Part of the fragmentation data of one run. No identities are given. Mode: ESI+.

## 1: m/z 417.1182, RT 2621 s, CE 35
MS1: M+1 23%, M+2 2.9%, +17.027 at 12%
<Mz>255.1071</Mz>
<int>999</int>

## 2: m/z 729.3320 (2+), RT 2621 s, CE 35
<Mz>362.1582 454.2710 475.1738 590.1761 607.8807 625.2889 663.2181 663.9638 672.3926 754.3708 833.3308 868.4030 869.4387 983.3029 984.4131 986.4673 987.3816 988.4514 1004.3441 1005.4401 1096.4459 1214.5426</Mz>
<int>179 539 227 135 120 170 110 221 627 124 172 213 95 624 111 98 325 100 999 227 309 337</int>

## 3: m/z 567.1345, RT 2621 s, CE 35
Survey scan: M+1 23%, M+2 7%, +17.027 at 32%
<Mz>177.1353 181.1377 253.2328 271.2123 272.2744 380.0651 389.3618 406.8596 433.0150 434.0145 435.1938 462.4271 529.3990 530.6068 544.4326 548.4219 549.1695 550.2405 552.5589 556.4593 557.5428 558.3384</Mz>
<int>121 194 81 101 227 107 100 76 640 999 161 412 94 157 80 309 413 173 199 114 313 77</int>

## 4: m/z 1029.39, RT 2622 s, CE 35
<Mz>683.9751 731.5884 740.8112 741.4930 824.7076 832.9166 833.8232 844.6510 853.6028 871.8876 879.7535 880.4271 881.0308 889.7981 890.7000 925.3759 939.1738 962.0184 984.1910 998.4465 1007.4408 1010.3311</Mz>
<int>216 201 442 249 476 471 522 216 220 233 836 292 246 876 213 457 328 979 191 298 326 999</int>

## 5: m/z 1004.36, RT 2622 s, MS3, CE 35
<Mz>415.0149 528.4100 545.2932 608.2546 683.1874 704.4856 724.2915 731.2621 758.3401 759.6816 774.2293 776.5807 816.4026 818.7729 833.7972 854.9380 872.4584 873.6215 942.4200 970.5596 986.6780 987.4985</Mz>
<int>55 68 53 92 52 51 82 47 56 82 55 156 76 104 149 105 159 62 62 117 214 999</int>

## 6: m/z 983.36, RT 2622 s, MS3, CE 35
<Mz>269.3076 340.1011 436.3622 454.3879 466.1089 653.4393 676.7460 679.9189 706.5473 723.2924 754.4735 799.6390 817.4883 835.1488 836.5259 851.7938 852.4792 868.9426 869.6689 948.3875 949.4518</Mz>
<int>47 55 213 428 184 268 63 42 57 242 79 51 129 136 180 271 999 164 76 96 243</int>

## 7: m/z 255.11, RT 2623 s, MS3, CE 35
<Mz>136.9237 144.9650 156.8408 185.1023 199.0465 209.0489 211.0002 227.0205 237.1350</Mz>
<int>536 63 32 38 999 66 44 653 257</int>

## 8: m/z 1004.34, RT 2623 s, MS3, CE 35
<Mz>397.9942 460.1822 489.6447 495.5958 530.4153 643.0050 669.4115 714.1848 717.6816 740.3923 759.5444 810.5154 816.3549 855.1974 872.1434 952.2622 958.1135 968.4521 969.3237 970.0646 986.4774 987.4282</Mz>
<int>44 41 51 104 57 73 52 46 108 41 48 127 129 82 92 79 45 48 139 313 230 999</int>

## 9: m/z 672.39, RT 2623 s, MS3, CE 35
<Mz>229.1848 234.9541 340.0860 361.9851 388.2706 530.1460 551.3239 566.5551 568.6998 584.8168 598.9604 604.2289 608.7200 615.9642 622.9396 625.5202 640.3901 643.5261 649.8788 655.9962 658.1691 658.9982</Mz>
<int>168 243 578 256 224 176 315 435 329 544 791 251 421 504 381 307 367 999 301 180 537 242</int>

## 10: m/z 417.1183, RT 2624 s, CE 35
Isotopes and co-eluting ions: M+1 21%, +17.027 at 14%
<Mz>255.0602</Mz>
<int>999</int>

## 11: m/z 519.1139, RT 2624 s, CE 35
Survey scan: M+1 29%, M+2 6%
<Mz>271.0890</Mz>
<int>999</int>

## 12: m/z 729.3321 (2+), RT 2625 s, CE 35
<Mz>262.9874 362.2181 454.2689 475.2361 590.1663 607.6373 625.1954 663.7297 672.2955 704.3083 711.7452 754.3949 816.0847 833.4232 868.4269 983.4854 986.3858 987.4272 1004.3609 1096.4724 1197.4841 1214.5018</Mz>
<int>46 141 384 171 103 68 115 205 557 90 85 92 49 153 141 401 65 244 999 258 98 257</int>

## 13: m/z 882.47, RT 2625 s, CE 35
<Mz>427.4635 453.8369 454.5308 463.0376 527.1439 627.6877 675.1920 684.0043 740.4954 741.4551 806.4612 831.9718 833.0408 834.0692 844.3177 853.4537 854.6158 860.6277 863.2916 865.7859 869.7777 872.0132</Mz>
<int>264 192 196 402 317 331 667 511 999 171 714 258 387 290 270 443 214 186 514 288 174 208</int>

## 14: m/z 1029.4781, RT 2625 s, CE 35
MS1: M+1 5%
<Mz>683.9470 732.2556 740.5755 777.5673 824.4344 825.4467 833.2637 853.5240 854.6908 866.9132 879.7963 881.2408 889.7294 890.9304 902.4170 924.3297 984.4980 986.3770 998.2944 1004.4502 1010.0607 1010.7091</Mz>
<int>176 127 603 130 579 159 701 151 152 154 999 282 407 259 205 408 336 128 345 210 224 153</int>

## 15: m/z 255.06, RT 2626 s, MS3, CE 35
<Mz>137.0191 144.9633 149.0739 157.0447 180.9504 185.0731 199.0473 209.1443 211.0620 227.1409 237.0777</Mz>
<int>614 51 33 39 47 79 999 36 90 481 265</int>

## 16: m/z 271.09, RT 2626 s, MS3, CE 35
<Mz>144.9957 147.2134 152.9776 169.0993 197.0263 215.1031 216.8310 225.1030 243.0463 253.1298</Mz>
<int>353 32 276 45 155 999 30 257 256 820</int>

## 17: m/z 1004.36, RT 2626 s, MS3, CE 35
<Mz>388.1878 513.2690 642.3463 644.7010 696.6270 704.5159 740.1477 742.0195 759.1886 761.2177 787.4244 827.5070 840.3624 872.6398 874.5009 888.4747 889.5516 890.1982 969.1091 970.5337 986.2496 987.4100</Mz>
<int>73 120 55 58 144 60 157 217 153 62 65 43 68 100 51 88 57 112 64 66 362 999</int>

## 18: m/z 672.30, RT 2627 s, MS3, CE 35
<Mz>340.3285 386.5165 455.3554 475.3494 491.2408 593.6759 597.2511 599.3233 608.8969 622.7888 625.5576 628.5010 640.4866 643.0845 649.5286 655.0508 658.5275</Mz>
<int>155 124 69 180 251 381 686 999 248 519 104 111 77 676 310 905 287</int>

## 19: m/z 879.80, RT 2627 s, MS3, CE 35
<Mz>295.3115 427.3469 549.3839 670.6235 754.4199 778.0377</Mz>
<int>237 259 785 279 999 289</int>

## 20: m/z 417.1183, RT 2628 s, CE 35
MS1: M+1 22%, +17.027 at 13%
<Mz>255.0585</Mz>
<int>999</int>

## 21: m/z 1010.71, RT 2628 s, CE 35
<Mz>485.5555 558.0931 605.4449 696.4783 754.5810 755.5905 763.6195 764.6377 767.4202 785.3635 824.2552 884.8221 885.5344 907.4983 944.8849 967.3435 969.6548 974.8938 977.5813 989.7982 992.7319 993.7357</Mz>
<int>256 140 164 113 169 143 999 126 117 113 132 252 173 314 281 403 407 116 295 233 112 131</int>

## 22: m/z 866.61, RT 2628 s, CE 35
<Mz>557.8321 558.5291 605.3675 754.6806 756.5256 763.4843 764.1605 767.7949 806.3046 825.2139 838.3210 839.2159</Mz>
<int>327 273 534 294 357 999 955 332 893 398 282 338</int>

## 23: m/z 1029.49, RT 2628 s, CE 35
<Mz>666.5148 667.8425 676.0446 683.9809 740.5582 797.5038 801.0741 824.3949 833.0791 833.8070 844.8010 879.8567 880.7827 881.4216 889.4751 890.2317 901.8702 925.7150 961.7620 1007.1492 1010.4945 1013.5757</Mz>
<int>315 322 294 395 353 585 634 404 307 273 328 999 661 294 673 451 320 709 419 708 490 380</int>

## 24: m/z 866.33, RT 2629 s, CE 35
<Mz>485.5375 548.8246 558.0292 605.4676 671.4432 737.7698 754.8674 763.6743 764.6917 767.5488 806.3043 839.8940</Mz>
<int>212 257 209 184 114 288 178 999 124 116 390 150</int>

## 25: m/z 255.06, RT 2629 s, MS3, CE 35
<Mz>136.8981 145.0485 148.9395 152.9528 157.0217 165.0978 184.7260 199.0902 209.1301 211.2554 227.0296 237.0545</Mz>
<int>554 109 37 37 34 93 52 999 51 46 675 212</int>

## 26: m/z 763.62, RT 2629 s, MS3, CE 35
<Mz>403.1423 415.2008 425.6008 443.2805 443.9030 557.8846 578.5181 583.4711 596.3613 613.7071 625.3839 655.3254 678.3359 684.6631 695.3671 696.4704 714.5705 724.5546 727.7308 741.4376 745.6376 749.4446</Mz>
<int>281 78 146 439 118 421 180 167 98 386 165 159 116 98 91 239 440 196 105 999 176 193</int>

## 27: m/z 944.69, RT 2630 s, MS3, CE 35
<Mz>299.2072 300.1526 453.9351 485.3892 636.6853 663.7241 682.0957 716.4896 732.5320 775.3710 796.5602 844.3013 864.1743 872.8303 874.7807 884.8735 888.5921 892.2321 907.8044 908.8693 929.0686 931.3196</Mz>
<int>194 72 36 118 44 167 51 35 39 73 39 325 55 56 98 416 121 243 999 227 53 108</int>

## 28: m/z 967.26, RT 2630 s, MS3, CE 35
<Mz>299.4896 356.1802 485.5627 535.2531 549.3986 557.4659 614.3183 732.5574 863.6311 881.3289 884.6805 885.5031 887.5134 904.4131 909.8434 913.3664 922.0228 942.2127 944.3293 952.7211 955.5078 956.2869</Mz>
<int>52 162 544 80 162 239 758 203 223 184 473 268 707 85 204 68 223 462 658 205 999 685</int>

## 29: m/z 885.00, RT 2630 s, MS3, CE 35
<Mz>467.9314 485.4184 568.4404 647.5329 669.6658 762.6946 776.3386 802.7678 832.2114 839.8001 863.4769 864.2695 867.3866 872.3365 873.7739</Mz>
<int>65 184 37 37 37 81 37 97 126 150 999 338 90 85 91</int>

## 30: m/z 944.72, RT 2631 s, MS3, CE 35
<Mz>299.0093 485.8053 605.7650 609.4911 648.3228 695.1311 699.4301 812.2896 865.3837 885.0374 900.8259 907.6464 921.9971 931.3754 934.3194</Mz>
<int>41 688 151 108 60 196 67 36 75 999 165 47 195 74 279</int>

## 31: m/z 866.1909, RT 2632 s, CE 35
<Mz>485.4360 548.9881 558.0461 605.3838 737.6407 763.6735 764.7282 806.1616</Mz>
<int>151 221 193 224 138 999 206 250</int>

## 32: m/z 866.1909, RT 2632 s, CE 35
<Mz>485.3861 549.1785 558.0938 614.7295 737.8097 763.5153 764.3884 806.4053 838.9923 839.9556 855.4530</Mz>
<int>318 301 307 317 631 999 385 597 250 312 352</int>

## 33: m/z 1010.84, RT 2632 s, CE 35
<Mz>485.4296 548.7969 605.3164 696.4299 714.4812 755.1522 763.4211 764.1249 767.5126 785.3345 824.5424 842.5437 884.9863 907.3986 944.5654 967.0791 969.6343 970.8298 977.7263 989.7706 992.1426 992.8489</Mz>
<int>239 244 259 318 137 348 865 491 348 346 177 161 999 595 405 720 523 357 160 298 344 170</int>

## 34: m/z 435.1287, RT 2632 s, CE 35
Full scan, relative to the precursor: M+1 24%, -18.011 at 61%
<Mz>273.1912 297.1008 315.1024 339.2061 369.2022 381.1595 399.1777 417.0555</Mz>
<int>524 62 155 83 106 157 230 999</int>

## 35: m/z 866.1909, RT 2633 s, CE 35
<Mz>485.3257 548.7943 557.7533 605.3553 614.3080 737.5192 763.6319 764.6817 806.3967 824.6650 828.9373 835.3515 838.4292 839.5118</Mz>
<int>224 227 129 239 109 264 999 215 200 230 162 198 111 139</int>

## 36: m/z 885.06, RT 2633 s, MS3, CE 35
<Mz>355.9391 375.1349 437.1376 453.7466 468.3841 477.0416 485.3181 486.2064 536.2390 550.3760 654.4255 720.7362 732.4943 773.8882 839.0020 860.2554 863.4576 864.1401 872.8257</Mz>
<int>56 61 35 36 51 36 246 131 43 37 91 44 54 90 211 61 999 619 162</int>

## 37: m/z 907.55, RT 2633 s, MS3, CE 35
<Mz>388.8483 421.3752 485.3845 681.6707 682.3227 714.5891 733.5085 779.4515 801.6982 802.6475 810.6421 834.4711 838.9124 851.3939 862.5714 863.4012 872.7499 884.8820 887.5178 891.7409 892.4174 893.1780</Mz>
<int>204 116 288 136 124 76 62 253 281 248 257 118 92 118 46 345 280 457 361 999 980 125</int>

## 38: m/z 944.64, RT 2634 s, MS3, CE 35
<Mz>299.1570 300.4981 518.6580 540.5581 723.5038 803.3956 863.6880 872.5862 873.7127 885.1955 907.5212 913.2580 926.0856 933.6545</Mz>
<int>56 71 70 46 41 87 259 108 166 999 594 40 217 309</int>

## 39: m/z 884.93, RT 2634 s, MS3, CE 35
<Mz>357.1578 437.9598 455.2323 456.6011 467.5108 485.4732 569.4954 653.2982 719.0423 728.4491 732.4579 733.7459 742.7166 775.6031 776.3346 827.0832 828.0025 855.9520 859.1517 863.8008 869.1491 872.6463</Mz>
<int>42 38 39 90 165 481 36 39 145 50 46 39 170 60 97 48 56 46 65 999 92 43</int>

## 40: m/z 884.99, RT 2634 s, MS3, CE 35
<Mz>451.5989 485.4570 520.1801 649.5516 750.2333 773.8141 776.2603 854.9675 856.1862 859.2324 863.5919</Mz>
<int>135 483 69 154 563 237 72 60 106 353 999</int>

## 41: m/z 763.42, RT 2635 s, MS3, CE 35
<Mz>443.3315 453.1692 481.2814 498.1878 540.5516 558.4283 567.3550 568.7619 583.4068 590.0623 621.5132 644.8755 655.1809 655.9256 662.3019 669.9988 696.3005 714.2817 715.7121 741.2195 745.7211 754.4044</Mz>
<int>317 222 180 168 201 202 201 234 289 420 391 179 668 619 288 164 238 342 416 999 471 379</int>

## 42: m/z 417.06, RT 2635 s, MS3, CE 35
<Mz>297.1372 339.1792 351.1573 369.0376 381.1382 399.1770</Mz>
<int>196 999 66 247 388 693</int>

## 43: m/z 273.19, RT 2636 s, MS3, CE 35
<Mz>121.0857 146.9507 153.0217 154.9457 189.0663 212.8127 255.0887</Mz>
<int>137 823 999 71 50 48 73</int>

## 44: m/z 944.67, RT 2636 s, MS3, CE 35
<Mz>299.2150 455.5318 485.3925 486.0939 753.4683 786.8121 819.8669 838.9274 877.7814 880.7769 884.8000 889.4134 907.2122 907.8499 909.7043 933.8328</Mz>
<int>35 40 165 74 39 259 58 229 216 57 847 49 999 992 266 141</int>

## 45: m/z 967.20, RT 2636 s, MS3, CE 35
<Mz>300.1117 367.2744 408.6199 412.2216 430.8558 488.2636 620.3974 802.1689 806.8188 827.3016 884.9598 891.8983 907.6255 932.0557 959.3652</Mz>
<int>341 236 79 145 220 542 165 667 396 362 79 388 999 155 118</int>

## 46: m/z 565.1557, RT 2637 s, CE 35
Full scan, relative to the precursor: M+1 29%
<Mz>271.0939 403.2619 433.0369</Mz>
<int>137 65 999</int>

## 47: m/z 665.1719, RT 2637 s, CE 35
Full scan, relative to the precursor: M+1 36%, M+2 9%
<Mz>255.0890 503.1873</Mz>
<int>999 754</int>

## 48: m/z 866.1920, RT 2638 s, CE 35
<Mz>485.4080 548.9116 550.0731 557.9777 605.5824 737.5887 763.6743 806.1740 839.2737</Mz>
<int>358 310 177 246 268 457 999 813 296</int>

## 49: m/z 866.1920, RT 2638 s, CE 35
<Mz>485.6754 548.9434 557.8128 605.4771 696.4913 737.9620 746.0562 754.9197 763.8562 785.5073 806.1665 806.7808</Mz>
<int>182 239 170 216 151 186 152 154 999 150 267 147</int>

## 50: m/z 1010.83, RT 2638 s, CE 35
<Mz>485.5300 549.0317 558.1040 605.5890 670.6492 696.3998 714.6403 741.4529 754.7373 763.7201 764.5348 767.3641 785.3246 824.4064 884.9785 907.5586 963.5961 967.2587 969.5879 970.5366 977.7432 990.0305</Mz>
<int>116 201 86 249 118 98 119 100 160 999 138 277 205 80 413 172 148 621 394 153 459 236</int>

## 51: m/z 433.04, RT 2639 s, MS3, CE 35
<Mz>271.0834</Mz>
<int>999</int>

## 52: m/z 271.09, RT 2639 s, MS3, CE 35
<Mz>120.9449 132.7359 145.0082 148.9514 152.9917 159.4606 173.0166 185.1432 187.2267 203.0489 214.4909 215.1490 227.1597 229.1718 243.0038 253.0975 253.7334</Mz>
<int>75 57 112 323 848 189 51 45 124 72 239 994 36 44 999 876 95</int>

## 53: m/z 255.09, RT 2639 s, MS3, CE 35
<Mz>137.0117 145.0321 153.0048 154.1956 165.1741 181.0109 185.1102 199.0552 209.2887 211.0396 227.2039 236.9201</Mz>
<int>349 83 38 52 35 82 110 999 42 89 578 239</int>

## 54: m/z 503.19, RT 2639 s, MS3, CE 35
<Mz>255.1428</Mz>
<int>999</int>

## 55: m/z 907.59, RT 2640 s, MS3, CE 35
<Mz>485.4001 518.2160 687.9362 756.7799 775.5361 788.1100 795.5358 814.7758 818.1682 824.1260 828.3004 857.1763 859.5999 862.7426 863.3925 868.7939 879.5898 884.8954 887.5035 890.0919 891.8754 893.5768</Mz>
<int>179 70 33 135 34 193 77 50 144 156 195 63 143 190 167 117 40 463 106 75 999 36</int>

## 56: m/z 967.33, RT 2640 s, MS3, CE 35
<Mz>384.3625 394.0651 412.2814 429.7444 436.8118 486.3493 492.2245 647.4549 795.7808 871.8970 885.0172 900.6652 902.5212 932.2162 937.8015 939.8253 944.9182 946.1215 952.4568</Mz>
<int>98 193 66 108 191 135 117 193 184 111 999 86 602 760 72 307 54 437 110</int>

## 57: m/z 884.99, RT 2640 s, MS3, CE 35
<Mz>485.4778 746.9169 753.6360 790.8558 835.5080 839.6441 843.4798 854.5767 856.9344 859.9221 863.5845 864.4819</Mz>
<int>60 60 35 62 82 35 62 48 38 32 999 35</int>

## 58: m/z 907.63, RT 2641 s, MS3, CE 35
<Mz>378.2291 464.4741 485.3505 486.9261 509.6061 515.9847 540.2778 568.2803 649.2180 683.5847 732.6866 795.5354 811.6556 839.8596 842.5026 862.2515 863.9409 867.0944 885.1750 887.7669 891.9466 892.9340</Mz>
<int>86 40 157 212 134 80 59 37 169 284 54 90 125 999 113 366 233 686 959 102 689 168</int>

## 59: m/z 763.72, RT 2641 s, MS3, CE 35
<Mz>312.2628 353.4455 415.0826 461.1982 465.0921 499.5805 500.3246 533.6379 547.4406 548.8783 558.0853 605.2474 614.5400 664.9070 670.4127 678.2649 684.5582 696.1281 741.3988 742.6009 749.5588 754.5505</Mz>
<int>216 156 243 150 322 180 149 180 176 203 250 401 223 222 370 139 165 300 918 390 585 999</int>

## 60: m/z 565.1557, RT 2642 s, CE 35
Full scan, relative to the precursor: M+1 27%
<Mz>271.1283 403.0573 433.0448</Mz>
<int>156 68 999</int>

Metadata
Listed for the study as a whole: food metagenome, blank sample
Mass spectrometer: LTQ-FT (Thermo Fisher Scientific)
Sample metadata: food: Tofu; organism: food metagenome
Project: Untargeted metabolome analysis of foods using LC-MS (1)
